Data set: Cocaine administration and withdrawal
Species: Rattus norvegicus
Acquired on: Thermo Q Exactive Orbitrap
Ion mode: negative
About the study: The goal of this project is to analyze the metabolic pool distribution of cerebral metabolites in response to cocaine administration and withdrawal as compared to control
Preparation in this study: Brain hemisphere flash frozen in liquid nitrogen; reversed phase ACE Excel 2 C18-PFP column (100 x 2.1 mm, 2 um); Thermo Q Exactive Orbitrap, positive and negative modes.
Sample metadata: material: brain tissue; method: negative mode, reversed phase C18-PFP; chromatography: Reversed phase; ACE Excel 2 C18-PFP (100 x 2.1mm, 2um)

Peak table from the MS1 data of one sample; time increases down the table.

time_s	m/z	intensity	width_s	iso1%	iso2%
327	669.1	4.4e4	3	-	-
328	281.3	1.0e8	2	18	2
328	562.9	1.8e7	2	30	6
328	562.0	2.2e6	2	-	-
328	326.9	1.5e6	2	25	-
328	585.6	2.3e5	2	-	-
328	365.0	1.5e5	1	-	-
328	548.8	8.5e4	2	-	-
328	726.9	6.8e4	2	-	-
328	439.2	5.6e4	2	-	-
328	393.5	5.2e4	3	-	-
328	685.2	4.9e4	2	-	-
328	366.4	4.5e4	4	-	-
328	443.3	4.3e4	3	-	-
328	661.9	4.0e4	3	-	-
328	642.6	1.1e5	2	-	-
328	379.0	9.3e4	2	13	-
328	878.1	9.0e4	4	-	-
328	450.4	6.7e4	2	-	-
328	913.4	6.5e4	2	-	-
328	836.6	5.3e4	2	-	-
328	551.6	4.4e4	2	-	-
329	550.9	3.8e5	2	30	-
329	640.3	2.5e5	2	22	-
329	612.8	1.9e5	1	-	-
329	878.4	7.3e4	3	37	12
329	549.8	6.0e4	4	-	-
329	891.5	4.2e4	2	-	-
329	875.5	1.8e5	1	-	-
329	538.8	5.5e4	4	-	-
329	427.0	5.5e4	3	-	-
329	269.3	4.9e6	3	19	2
329	331.3	2.8e6	2	25	5
329	248.2	1.8e5	1	20	-
329	302.6	8.6e4	2	-	-
329	888.3	8.5e4	11	-	-
329	860.9	4.6e4	3	-	-
330	834.5	4.3e4	6	-	-
330	863.4	4.0e4	5	-	-
330	897.4	3.9e4	7	-	-
